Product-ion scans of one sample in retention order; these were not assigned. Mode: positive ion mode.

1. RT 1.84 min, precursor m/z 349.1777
Strong | 185.0797 182.0352 153.0509 153.9080 154.0562 191.0621 251.0389 183.1001
Medium | 170.0535 164.1161 259.0643 159.0615 332.9100 247.0813 294.0201 181.0484 326.0569 339.8783

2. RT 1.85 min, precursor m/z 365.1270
Strong | 181.0848 203.1767 199.0279 241.0719 258.0754 163.0343 231.0511 298.9032 199.0672 236.1859 165.0890 211.0848 276.9990 321.1164 321.1913 154.0636 225.1149 251.0858

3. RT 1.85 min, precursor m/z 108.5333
Strong | 98.5089 97.5136
Medium | 87.1199 98.0146

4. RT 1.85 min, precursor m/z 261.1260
Strong | 132.1037 197.0757 209.0339 255.1264 233.0885 183.0705 191.0693 158.9987 224.1097 242.0826 251.0936 138.0270 226.1104 256.9671 181.0537 214.9452 227.0720 197.9595

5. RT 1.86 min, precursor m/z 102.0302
Strong | 88.0219 79.0166
Medium | 97.0271 100.0339 89.0249 91.0286 84.9590 88.0830 88.0587

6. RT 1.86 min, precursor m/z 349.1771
Strong | 185.0793 200.1272 219.0143 109.1015 250.0969 153.0524 242.1229 213.0528 139.0835 218.0993 247.1095 91.0514 329.1152 226.0744 331.1221 241.0340 190.0127 250.1472

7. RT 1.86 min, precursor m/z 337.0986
Strong | 337.1024 181.0880 328.0617 303.1851 101.0606 139.0319 243.9193 259.0739 271.0982 297.1303 301.0680 293.1948 224.0941 316.8545
Medium | 84.9673 223.0919 201.0461 292.9699

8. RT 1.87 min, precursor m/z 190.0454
Strong | 190.0473 162.0606 149.1236 159.0628 184.1141 166.0827 155.1301 153.0475 144.0419 163.9836 168.0326
Medium | 165.9698 180.0749 121.9620 141.0527 162.0017 154.9641 105.9666

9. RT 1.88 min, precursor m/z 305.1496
Strong | 158.0189 265.0404 99.0458 179.1093 242.0856 130.1550 182.0754 272.9427 160.9924 137.0616 275.0215 170.0871 179.0667 136.0744 263.9011 217.0481 273.1203 274.0355

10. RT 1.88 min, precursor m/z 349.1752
Strong | 185.0815 347.2114 153.0547 185.1045 324.9831 201.0121 156.0863 297.0924 331.1907 328.0327 150.1095 152.0567 188.0124 257.0275 118.0982 218.1109 229.0044 301.0471

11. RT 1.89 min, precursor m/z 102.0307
Strong | 79.0157 88.0226 97.0256
Medium | 84.9599 91.0342 100.0287 82.0176 88.0026
Weak | 100.1223

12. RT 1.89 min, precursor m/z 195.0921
Strong | 195.0911 160.0544
Medium | 184.9548 168.0350 166.0723 175.0335 138.0666 173.0197 177.1013 151.0399 164.1135 159.0312 84.9562 172.9779 149.0628 173.9713 183.8224 107.0696

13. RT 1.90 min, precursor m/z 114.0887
Strong | 114.0912
Medium | 96.0756 94.7788
Weak | 108.5140

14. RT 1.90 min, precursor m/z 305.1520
Strong | 137.0620 259.0646 176.0567 269.0310 107.0882 226.0923 183.0327 273.1270 193.0534 149.0580 203.0603 192.0123 197.9959 122.0389 189.1631 231.0207 243.0621 281.0213

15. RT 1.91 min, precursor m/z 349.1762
Strong | 185.0793 186.0809 153.0499 223.0918 337.0478 267.0011 131.0307 195.1024 328.1517 241.1019 93.0717 155.0681 139.9862 197.0504 219.0702 285.1636 169.9963 236.0298

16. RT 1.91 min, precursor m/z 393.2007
Strong | 149.0248 247.1407 303.0221 193.0894 334.0765 376.1535 113.9629 171.0697 229.1129 235.0982 179.0721 195.0895 275.1107 370.0680 209.0108 306.1204 223.0956 223.1245

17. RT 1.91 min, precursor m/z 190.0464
Strong | 181.0510 187.0476 159.0789 143.9774 167.0253 173.0826 127.0719 162.0535 144.0406 154.1228 158.0589 131.9618 129.0493 166.0134 145.0852 125.0941 143.0761 149.9681

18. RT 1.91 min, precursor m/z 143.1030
Strong | 143.1049 131.0307 124.0146 125.0919 125.9836 84.9591 108.0563 125.0006
Medium | 113.9608 117.9750 97.0613 97.9673 137.9731 128.9792 96.0502 100.9585

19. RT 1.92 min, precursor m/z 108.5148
Strong | 98.5109 89.5083 87.0019 84.9578
Medium | 97.5108

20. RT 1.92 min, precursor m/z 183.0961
Strong | 183.0995 141.9590
Medium | 99.0419 159.9680 161.9687 165.0936 125.0574 160.9874 160.9647 137.0676 152.0361 159.0464 169.0620 137.0210 148.0731 145.0157 85.0297 104.0048

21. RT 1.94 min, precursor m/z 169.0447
Strong | 169.0472 132.0282
Medium | 146.0409 166.0750 128.0142 154.0537 135.0456 138.0456 129.0584 136.9697 139.0473 158.0164 125.9862 152.0396 118.9737 124.9561 151.0351 141.0574

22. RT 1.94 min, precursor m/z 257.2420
Strong | 239.1495 246.0437 227.0840 172.0343 89.0588 241.1236 204.0428 212.1039 167.0768 226.9011 236.0605 102.0554
Medium | 188.0288 210.0711 151.0963 200.2398 214.0707 237.9908

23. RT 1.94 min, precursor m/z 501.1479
Strong | 501.1537
Medium | 299.1470 231.0541 231.0299 217.0893 369.1268 384.0887 334.1057 395.0758 337.0954 359.1124 404.1307 225.1059 498.6542 267.1150 279.0763 303.1955 232.9123

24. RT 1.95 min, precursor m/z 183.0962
Strong | 159.9680 141.9605 161.0608 97.9684 165.0892 113.9608 143.9595 125.0595 162.0119 97.0654 137.0980 115.9732 160.0507 133.0387 165.0573 109.1012 181.0512 139.0461

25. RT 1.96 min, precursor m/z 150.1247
Strong | 150.1279
Medium | 132.0033 135.1003 148.0393 138.0457 114.9382 107.9757 147.0433 111.0393
Weak | 140.0288 110.0328 110.0120 121.0287 123.0790 132.0626 102.9703 107.0512

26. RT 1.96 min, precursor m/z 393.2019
Strong | 393.2063
Medium | 224.0979 213.0790 371.1680 150.0341 322.0838 97.0261 303.1784 198.9831 286.6917 345.0901 223.0915 237.1168 251.1305 127.0383 233.0859 307.1697 301.0509

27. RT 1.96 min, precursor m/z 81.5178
Strong | 79.0176 79.0529 79.0918
Medium | 79.0670

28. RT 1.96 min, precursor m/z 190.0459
Strong | 172.0378 150.1252 187.0641 166.1059 167.0511 135.0827 162.0656 168.0791 177.0168 162.0094 99.9691 174.1527 148.9561 129.1060 162.0497 144.0432 172.0866 110.1038

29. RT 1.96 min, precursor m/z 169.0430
Strong | 148.0562 123.0414 154.0513 137.0188 107.0841 159.0662 151.0719 139.0507 84.9600 157.0523 109.0393 122.1093 152.0741 141.0646 152.0005 139.0766 158.0791 109.0621

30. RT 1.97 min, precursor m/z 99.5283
Strong | 88.0238 79.0168 75.0128 77.9947 97.0300 89.0007 84.0106 89.0232 92.8838 98.0088
Medium | 97.0104 96.0152 80.0167 75.0766

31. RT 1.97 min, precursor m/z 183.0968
Strong | 183.1001 159.9673 141.9590 137.0939
Medium | 161.9746 114.9633 125.0610 165.0887 85.0628 155.1084 159.0289 171.0647 79.0529 167.1000 125.1076 142.0615 154.0612 168.0327

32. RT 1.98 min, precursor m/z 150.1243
Strong | 150.1281
Medium | 132.0046 105.0304 114.0140 138.0457 129.0562 108.9603 99.0222 121.0231 146.0327 115.9604 139.0367 98.9766 131.9551
Weak | 94.0479 110.0036 144.9559 114.9873

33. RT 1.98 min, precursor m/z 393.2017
Strong | 209.0821 117.9989 93.0699 244.0158 391.0869 149.0281 303.1888 308.0982 167.0460 288.9235 113.1317 312.0725 389.1685 141.0930 329.0396 223.0949 237.1107 290.2715

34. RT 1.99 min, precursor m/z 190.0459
Strong | 144.0387 162.0558 84.9545 161.0684 166.0392 143.9751 171.1012 173.0435 157.0349 87.0977 173.1326 117.0538 144.0970 173.0749 95.0872 159.0465 116.1126 116.9720

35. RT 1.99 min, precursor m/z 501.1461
Strong | 452.7551 400.0603 177.0644 351.0720 311.1293 265.9974 383.1612 191.0265 339.1084 340.1207 283.0203 181.0836 225.1060 247.0596 303.1229 139.0414 239.0616 267.9551

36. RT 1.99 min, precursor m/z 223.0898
Strong | 182.9803 165.0223 166.1210 165.0837 195.0661 182.1075 91.0513 201.9358 141.9572 169.0452 183.0980 107.0860 159.9744 163.0367 187.0475 123.1163 203.0261 219.0465

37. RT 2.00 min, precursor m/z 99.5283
Strong | 88.0207 88.0023 97.0102 97.0298
Medium | 79.0121

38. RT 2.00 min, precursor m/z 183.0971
Strong | 143.9544 141.9578 97.9664 117.9784 159.0638 161.0656 99.9670 137.0209 153.0485 109.0993 159.9687 147.0844 101.0584 137.0892 165.0894 123.0415 125.0585 160.9646

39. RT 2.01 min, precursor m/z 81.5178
Strong | 79.0174 79.5153

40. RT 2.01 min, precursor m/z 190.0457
Strong | 172.0464 166.0235 173.0836 162.0560 179.1039 134.0435 125.9882 184.1220 144.1016 179.0266 139.0482 166.0671 161.0628 144.0434 168.0840 99.9650 144.9892 112.1155

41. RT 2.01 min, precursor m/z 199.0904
Strong | 199.0929 181.0843 183.1028 107.0860 139.0763 175.0597 176.0143 137.9870 177.0827 102.0633 158.9646 158.0538 197.1313 130.0096 137.0954 162.9325 135.0801 159.0939

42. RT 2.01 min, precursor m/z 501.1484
Strong | 370.1466 385.0797 138.0619 302.0907 222.9905 430.0883 240.0707 360.1084 237.0704 499.1738 221.0836 183.0945 299.1472 341.1964 353.0805 350.0764 183.0164 255.0943

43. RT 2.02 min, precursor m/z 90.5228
Strong | 88.0220 79.0152
Medium | 78.9978 87.0009 88.0044 81.0112 86.0936

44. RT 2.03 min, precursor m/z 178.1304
Strong | 178.1336
Medium | 166.0644 105.0339 122.0145 136.0662 161.9912 176.0063 176.0247 90.9791 101.9466 150.0142 166.9967 98.0007 158.9608 132.0047 137.0720 143.9867 158.0012

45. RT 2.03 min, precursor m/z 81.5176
Strong | 79.0158
Medium | 79.4283 79.6519

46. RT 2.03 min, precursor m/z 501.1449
Strong | 454.1483 300.8982 233.0850 207.0947 252.9118 455.1285 369.0918 485.2167 400.6766 183.0971 222.1026 328.1116 493.3389 283.1564 285.1497 371.0482 211.0873 245.1201

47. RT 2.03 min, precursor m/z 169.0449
Strong | 169.0480 141.0567 111.0432
Medium | 146.0407 109.0307 115.0339 107.0468 150.0508 136.0347 155.0406 122.0321 150.0264 159.0361 164.0470 165.0580 129.0378 138.0290 145.1329

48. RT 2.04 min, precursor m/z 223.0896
Strong | 201.1420 141.9584 181.0831 135.0316 137.1281 170.0690 88.0754 178.0428 169.0246 182.9788 165.0250 157.0895 97.9693 193.0617 213.0497 84.0086 104.0677 145.0636

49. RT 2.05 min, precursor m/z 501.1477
Strong | 348.0946 335.0484 239.0635 137.0605 279.1128 366.0892 326.0603 399.0056 304.9757 341.2333 432.4941 239.0081 423.0391 299.1427 255.1167 480.1844 498.2496 181.0831

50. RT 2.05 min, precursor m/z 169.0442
Strong | 169.0478 141.0880
Medium | 132.0624 123.1406 109.0287 139.9933 146.9659 149.0555 126.9933 139.0529 151.0715 123.0788 131.0170 141.0530 141.9783 120.0353 118.9541 164.0548

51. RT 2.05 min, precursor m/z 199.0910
Strong | 199.0925 181.0831 197.0923 138.9614 176.9576 156.9623 178.0640 121.0624
Medium | 194.0474 179.0538 139.0905 168.0531 153.0203 155.1080 151.0742 170.0871 150.0509 158.9600

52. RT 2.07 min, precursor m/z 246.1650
Strong | 246.1680
Medium | 86.0938 169.0557 132.0305 98.9825 173.1036 188.0694 85.0297 219.0143 227.1199 139.0694 206.0406 229.1069 244.1275 200.1243 169.0868 163.0724 209.0626

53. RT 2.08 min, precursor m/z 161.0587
Strong | 113.0257 147.0311 139.0510 138.0442 114.0862 148.0367 116.9698 141.0479 151.0620 119.0019 101.0005 143.9941 151.0351 124.9895 130.0302 141.9596 126.0129 133.9745

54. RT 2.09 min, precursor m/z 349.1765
Strong | 349.1812
Medium | 185.0816 186.0809 347.1805 170.0560 212.0343 153.0548 99.0419 268.0656 245.0862 299.0236
Weak | 153.0942 233.1158 125.0585 324.1155 145.0588 180.0615 251.0514

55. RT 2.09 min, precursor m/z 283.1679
Strong | 177.1099 133.0810 266.1498 89.0613 93.0679 281.1515 185.0794 253.1053 137.0582 125.1275 193.0424 81.0669 238.1843 239.1189 223.0940 145.0996 203.0603 180.0615

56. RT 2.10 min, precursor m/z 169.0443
Strong | 169.0472 146.0577 123.1053 81.0687 162.0599 111.0413
Medium | 159.0488 127.0562 95.0541 159.0664 85.9645 138.0485 124.0523 142.0614 126.9665 141.0857 109.9284 151.0759

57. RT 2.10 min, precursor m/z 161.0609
Strong | 161.0638 138.0409
Medium | 129.0358 159.0564 140.0546 148.0440 130.0529 117.0386 143.9607 139.0460 141.0272 141.0503 112.0187 97.9713 144.0013 111.0392 134.9831 141.9543

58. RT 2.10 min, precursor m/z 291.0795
Strong | 139.0383 147.0395 233.0945 85.0260 204.0769 239.1220 137.0932 185.0848 174.0187 251.0230 123.0401 199.1064 183.0731 275.0909 280.9046 267.0597 246.1124 251.0514

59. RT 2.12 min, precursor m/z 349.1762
Strong | 185.0785 197.0729 322.3623 283.0871 125.0964 297.1304 197.0254 295.1542 158.1241 153.0577 181.9574
Medium | 309.0507 232.9154 205.1047 133.0937 163.0775 145.0445 194.0060

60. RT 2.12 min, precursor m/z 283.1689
Strong | 133.0872 89.0593 252.0679 263.1001 111.1190 224.1021 226.0745 154.0290 177.1372 266.1596 141.0645 163.0674 130.9738 225.1119 246.0657 201.0400 243.0529 251.0704

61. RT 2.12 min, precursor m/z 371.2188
Strong | 241.1391 267.0533 177.1102 133.0893 208.0079 224.0948 259.0547 269.0344 283.1742 147.0649 309.1925 197.1120 284.0356 369.2981 181.0484 208.0367 243.0684 147.0456

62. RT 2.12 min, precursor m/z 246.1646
Strong | 187.0933 86.0968 132.0337 200.1329 134.0621 138.1275 85.0646 109.1099 211.1398 222.2277 226.0671 183.0948 149.0094 153.0894 165.0225 209.1533 170.9865 209.1232

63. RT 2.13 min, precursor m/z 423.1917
Strong | 223.0939 225.1055
Medium | 139.0399 137.0606 165.0547 221.0818 224.0972 249.1096 169.0713 233.0278 242.1043 161.0632 383.1143 82.0267 167.0665 227.0871 239.0544 160.0344

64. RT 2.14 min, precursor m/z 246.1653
Strong | 197.1297 229.1128 223.0956 201.0516 244.0403 85.0275 121.0689 228.1558 105.0303 132.0292 133.0293 133.8547 208.7547 176.9794 104.0454 243.0961 145.0276 211.1280

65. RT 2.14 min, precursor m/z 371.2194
Strong | 133.0871 89.0560 371.2242 238.0938 185.0814 177.1133 369.1832 327.0709 345.2413 173.0773 360.0255 224.1023 369.1146 262.0388 265.1667 283.1785 169.0815 310.2044

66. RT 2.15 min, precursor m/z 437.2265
Strong | 437.2325
Medium | 237.1057 239.0573 223.0941 235.0977 226.0623 237.1900 321.1268 277.1842 187.0230 197.1286 372.1380 396.1048 143.9940 253.1115 314.1710 239.0818 247.1938

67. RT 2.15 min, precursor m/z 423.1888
Strong | 223.0933 139.0383 291.0876
Medium | 225.0685 224.1000 225.1099 292.0932 141.0975 265.0533 170.0118 330.0616 243.0961 281.1914 170.0612 421.2112 325.0835 379.0500 137.0586

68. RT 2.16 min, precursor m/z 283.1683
Strong | 283.1662 133.0870
Medium | 89.0595 134.0874 177.1139 225.0804 239.1486 242.0949 121.0339 151.0913 268.0753 195.1552 257.0659 205.1302 121.1018 253.0641 159.0714 165.0889

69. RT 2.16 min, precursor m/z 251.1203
Strong | 240.1387 214.0590 123.0854 200.1243 137.0559 149.0919 85.0315 97.9653 145.0468 174.9782 198.9800 209.0741 234.0770 160.1249 139.0392 178.0747 209.0194 177.1702

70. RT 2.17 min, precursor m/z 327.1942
Strong | 327.1965 89.0594 303.0741 285.2796 139.0600 110.1204
Medium | 171.0723 177.1146 258.8463 123.0457 161.0783 231.2023 245.9875 277.0485 133.1024 210.0249 306.0855 166.0592

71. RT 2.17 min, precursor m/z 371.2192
Strong | 133.0832 369.1098 89.0591 318.2055 265.0793 330.1774 240.0986 171.0619 243.0558 282.0766 274.0487 318.0493 369.3004 163.0698 242.1414 284.1696 296.0676 329.1548

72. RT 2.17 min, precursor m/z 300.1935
Strong | 283.1739 133.0845 268.0677
Medium | 89.0572 185.0816 259.0630 127.0763 153.0541 234.8175 277.0769 183.1054 164.0523 248.0300 147.1059 261.0058 171.1140 184.0600 252.1215

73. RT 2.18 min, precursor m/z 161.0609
Strong | 161.0632 139.0506
Medium | 138.0410 104.0455 117.9800 148.0598 99.0816 139.0337 100.9946 103.0551 143.9584 126.0398 108.0253 125.0986 120.0377 148.0344 147.0433 142.0876

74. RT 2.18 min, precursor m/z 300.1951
Strong | 283.1755 277.0781 133.0845
Medium | 185.0781 268.0704 89.0578 98.9746 202.0521 177.1125 157.0348 223.0474 189.1030 281.1317 140.0688 187.0435 217.1246 240.1420 139.0507

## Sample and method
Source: Homo sapiens
Mass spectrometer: maXis
Method: maXis Impact, ESI positive
Material: hand skin swab
Time: 4 months after first collection (Time2)
Extract: ethanol-water (1:1)
Title: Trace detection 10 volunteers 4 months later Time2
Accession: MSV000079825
